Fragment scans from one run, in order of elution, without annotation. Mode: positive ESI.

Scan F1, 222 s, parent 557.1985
557.199 [100]; 227.120 [21]; 143.106 [19]; 261.111 [17]; 554.354 [14]; 321.163 [11]; 541.287 [9]; 177.125 [8]; 319.186 [8]; 261.146 [8]

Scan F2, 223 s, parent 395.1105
395.110 [100]; 393.227 [31]; 295.224 [11]; 149.056 [10]; 183.094 [9]; 152.067 [9]; 378.276 [8]; 393.281 [8]; 125.091 [8]; 127.074 [8]

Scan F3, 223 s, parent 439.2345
439.232 [100]; 437.278 [17]; 193.087 [10]; 437.221 [10]; 310.108 [9]; 265.140 [9]; 436.279 [8]; 109.060 [7]; 312.129 [7]; 294.115 [7]

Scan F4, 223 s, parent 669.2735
669.273 [100]; 609.254 [16]; 337.103 [10]; 610.258 [7]; 353.103 [6]; 549.227 [5]; 667.343 [4]; 550.233 [4]; 489.202 [3]; 227.141 [3]

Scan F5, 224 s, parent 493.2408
493.241 [100]; 491.260 [22]; 143.103 [6]; 153.089 [6]; 109.095 [5]; 235.129 [4]; 490.277 [4]; 334.125 [4]; 333.209 [4]; 483.661 [4]

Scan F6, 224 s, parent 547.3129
337.105 [100]; 245.138 [74]; 545.341 [72]; 529.293 [63]; 227.127 [47]; 545.264 [45]; 261.107 [41]; 387.239 [38]; 338.105 [35]; 387.199 [33]

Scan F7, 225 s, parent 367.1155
367.116 [100]; 365.136 [33]; 233.077 [4]; 365.191 [3]; 365.236 [2]; 109.100 [1]; 163.075 [1]; 267.109 [1]; 249.049 [1]; 291.187 [1]

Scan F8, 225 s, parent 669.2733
669.272 [100]; 609.253 [20]; 353.101 [10]; 337.102 [9]; 610.252 [9]; 549.231 [8]; 667.328 [5]; 429.190 [3]; 369.168 [3]; 169.099 [3]

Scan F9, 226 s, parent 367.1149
367.116 [100]; 365.137 [56]; 365.191 [15]; 149.061 [6]; 233.080 [6]; 123.038 [5]; 351.266 [4]; 249.143 [4]; 247.128 [4]; 167.067 [3]

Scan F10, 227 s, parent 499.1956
499.196 [100]; 261.109 [81]; 262.117 [19]; 497.250 [13]; 149.094 [12]; 293.178 [11]; 183.105 [10]; 259.093 [8]; 173.134 [7]; 318.680 [7]

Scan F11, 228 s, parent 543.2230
543.222 [100]; 541.231 [34]; 541.313 [25]; 117.088 [16]; 233.080 [15]; 337.106 [15]; 261.110 [12]; 507.371 [10]; 540.360 [9]; 227.124 [9]

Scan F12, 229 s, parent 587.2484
584.312 [100]; 587.245 [68]; 585.313 [52]; 338.106 [19]; 227.129 [19]; 349.199 [18]; 337.103 [15]; 397.227 [15]; 569.292 [14]; 584.251 [11]

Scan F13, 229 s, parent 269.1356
269.133 [100]; 251.198 [10]; 267.216 [9]; 226.079 [8]; 135.111 [7]; 154.043 [6]; 199.061 [6]; 190.162 [5]; 233.189 [5]; 155.045 [5]

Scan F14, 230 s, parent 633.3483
227.126 [100]; 316.287 [79]; 387.241 [68]; 633.356 [63]; 445.241 [50]; 631.284 [49]; 265.144 [48]; 595.347 [47]; 415.231 [46]; 399.236 [44]

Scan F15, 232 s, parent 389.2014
266.127 [100]; 238.095 [81]; 210.064 [57]; 182.032 [27]; 154.001 [18]; 191.036 [16]; 219.069 [15]; 247.099 [11]; 163.004 [11]; 363.059 [9]

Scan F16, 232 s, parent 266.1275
154.000 [100]; 191.039 [46]; 140.001 [33]; 182.032 [32]; 210.058 [31]; 163.008 [27]; 219.052 [24]; 149.007 [20]; 237.065 [17]; 249.065 [15]

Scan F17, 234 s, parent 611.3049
611.309 [100]; 365.136 [17]; 609.352 [16]; 423.192 [7]; 608.326 [7]; 609.259 [7]; 365.169 [6]; 593.331 [5]; 151.110 [5]; 371.197 [5]

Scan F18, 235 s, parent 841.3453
841.346 [100]; 781.321 [18]; 721.303 [7]; 782.328 [7]; 722.304 [5]; 783.334 [4]; 279.174 [3]; 837.435 [3]; 340.202 [3]; 839.462 [3]

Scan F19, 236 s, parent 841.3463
841.346 [100]; 781.325 [17]; 721.306 [6]; 782.334 [6]; 783.325 [2]; 279.173 [2]; 722.311 [2]; 339.196 [1]; 661.291 [1]; 601.270 [1]

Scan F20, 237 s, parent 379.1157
379.115 [100]; 377.228 [9]; 220.092 [2]; 184.074 [2]; 265.134 [2]; 361.678 [2]; 361.285 [2]; 181.052 [2]; 207.097 [2]; 247.133 [2]

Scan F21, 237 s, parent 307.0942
307.091 [100]; 305.163 [15]; 193.125 [12]; 245.074 [12]; 285.107 [12]; 273.163 [11]; 95.079 [11]; 105.018 [11]; 191.063 [11]; 263.079 [11]

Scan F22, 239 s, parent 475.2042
475.207 [100]; 163.073 [38]; 415.185 [21]; 473.250 [14]; 473.289 [12]; 89.055 [11]; 355.166 [9]; 173.129 [9]; 149.055 [8]; 161.032 [7]

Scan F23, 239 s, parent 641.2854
641.287 [100]; 639.333 [30]; 453.183 [20]; 227.130 [17]; 365.099 [8]; 638.396 [8]; 149.058 [8]; 454.180 [8]; 637.411 [7]; 178.054 [6]

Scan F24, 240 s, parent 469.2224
259.132 [100]; 303.160 [68]; 149.056 [21]; 261.113 [18]; 304.162 [17]; 260.138 [16]; 277.139 [10]; 233.079 [10]; 467.270 [8]; 144.074 [8]

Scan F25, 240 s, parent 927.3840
927.382 [100]; 867.363 [19]; 807.341 [7]; 868.362 [7]; 869.370 [4]; 567.261 [2]; 365.213 [2]; 748.324 [2]; 509.213 [2]; 747.329 [2]

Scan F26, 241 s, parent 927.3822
927.382 [100]; 867.361 [18]; 807.341 [6]; 868.369 [6]; 869.370 [3]; 509.212 [3]; 747.328 [2]; 808.339 [2]; 567.260 [2]; 687.292 [2]

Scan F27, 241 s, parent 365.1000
365.101 [100]; 180.989 [33]; 237.054 [7]; 199.000 [6]; 134.982 [6]; 255.064 [5]; 152.994 [5]; 345.254 [5]; 311.121 [4]; 363.229 [4]

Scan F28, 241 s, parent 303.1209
303.121 [100]; 221.041 [8]; 273.203 [8]; 177.048 [8]; 260.123 [8]; 192.107 [8]; 247.123 [8]; 301.221 [7]; 155.106 [7]; 137.054 [6]

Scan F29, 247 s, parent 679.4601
679.461 [100]; 365.136 [7]; 337.105 [3]; 677.432 [2]; 677.365 [2]; 184.071 [2]; 133.086 [2]; 676.345 [2]; 335.221 [2]; 227.154 [2]

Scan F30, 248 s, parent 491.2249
491.225 [100]; 271.115 [8]; 489.254 [6]; 488.273 [5]; 375.144 [5]; 163.069 [5]; 489.326 [5]; 145.062 [4]; 261.109 [4]; 155.106 [4]

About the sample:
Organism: Homo sapiens
Mass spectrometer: maXis
Clinical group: healthy
Material: skin
Project: DrugMetabolism
Repository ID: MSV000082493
